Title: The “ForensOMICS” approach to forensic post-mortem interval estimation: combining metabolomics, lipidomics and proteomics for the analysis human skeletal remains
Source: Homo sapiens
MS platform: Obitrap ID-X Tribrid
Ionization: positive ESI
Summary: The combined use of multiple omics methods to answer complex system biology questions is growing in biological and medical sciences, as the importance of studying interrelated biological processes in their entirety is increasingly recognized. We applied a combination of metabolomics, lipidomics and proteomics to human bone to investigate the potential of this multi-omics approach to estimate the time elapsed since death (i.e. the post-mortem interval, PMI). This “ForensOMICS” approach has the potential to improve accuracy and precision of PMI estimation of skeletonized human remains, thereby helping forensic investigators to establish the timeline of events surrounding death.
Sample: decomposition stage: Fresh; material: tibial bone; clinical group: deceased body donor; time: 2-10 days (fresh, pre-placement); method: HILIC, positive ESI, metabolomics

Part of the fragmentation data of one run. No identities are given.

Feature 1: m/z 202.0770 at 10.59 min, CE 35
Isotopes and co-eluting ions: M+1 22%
mz | norm. int.
202.077 | 999
102.091 | 42
104.854 | 36
188.010 | 31

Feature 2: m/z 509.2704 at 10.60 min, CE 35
mz | norm. int.
127.086 | 999
155.081 | 558
70.065 | 442
304.771 | 355
75.910 | 353
241.036 | 328

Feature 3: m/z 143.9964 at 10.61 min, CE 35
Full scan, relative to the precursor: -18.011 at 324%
mz | norm. int.
116.971 | 999
72.594 | 819
55.186 | 817
57.539 | 779
77.077 | 775
139.693 | 719

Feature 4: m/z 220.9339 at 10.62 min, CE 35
mz | norm. int.
173.463 | 999
90.976 | 979
82.953 | 226
72.699 | 201
70.993 | 198

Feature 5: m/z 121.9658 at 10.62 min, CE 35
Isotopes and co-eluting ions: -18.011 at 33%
mz | norm. int.
94.065 | 999
93.057 | 867

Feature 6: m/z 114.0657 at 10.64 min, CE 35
mz | norm. int.
114.066 | 999
68.336 | 388
75.827 | 386
95.077 | 384
67.751 | 371
73.781 | 369
64.199 | 367
112.550 | 345
81.658 | 339
90.599 | 334
87.128 | 319

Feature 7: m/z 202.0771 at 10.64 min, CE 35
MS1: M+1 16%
mz | norm. int.
202.077 | 999
108.026 | 35
191.995 | 32
64.990 | 32
76.101 | 31
132.149 | 31
141.888 | 30
93.923 | 30

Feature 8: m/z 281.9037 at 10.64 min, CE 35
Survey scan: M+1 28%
mz | norm. int.
173.464 | 999
90.976 | 635
72.224 | 354
59.307 | 348
60.104 | 340
86.411 | 303
78.890 | 302
178.533 | 301
236.315 | 291
65.979 | 290
81.573 | 288

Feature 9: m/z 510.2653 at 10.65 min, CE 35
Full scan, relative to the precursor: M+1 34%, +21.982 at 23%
mz | norm. int.
510.266 | 999
70.065 | 639
127.086 | 610
155.081 | 424
337.786 | 200
188.774 | 199
249.055 | 183
206.781 | 183

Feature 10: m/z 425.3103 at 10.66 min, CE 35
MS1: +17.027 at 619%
mz | norm. int.
220.934 | 999
72.972 | 962
414.998 | 931
91.101 | 882

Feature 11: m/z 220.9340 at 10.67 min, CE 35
mz | norm. int.
90.976 | 999
54.994 | 211
70.065 | 210
111.092 | 201

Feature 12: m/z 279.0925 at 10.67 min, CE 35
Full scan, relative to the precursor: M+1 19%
mz | norm. int.
173.459 | 999
147.361 | 895
147.351 | 842
147.380 | 827
147.343 | 615
147.370 | 580
157.765 | 508
91.610 | 472
67.640 | 468
66.851 | 463
176.554 | 461
83.331 | 453
91.919 | 450
147.333 | 442
113.599 | 442
117.390 | 440
59.049 | 440
79.382 | 416
204.989 | 405
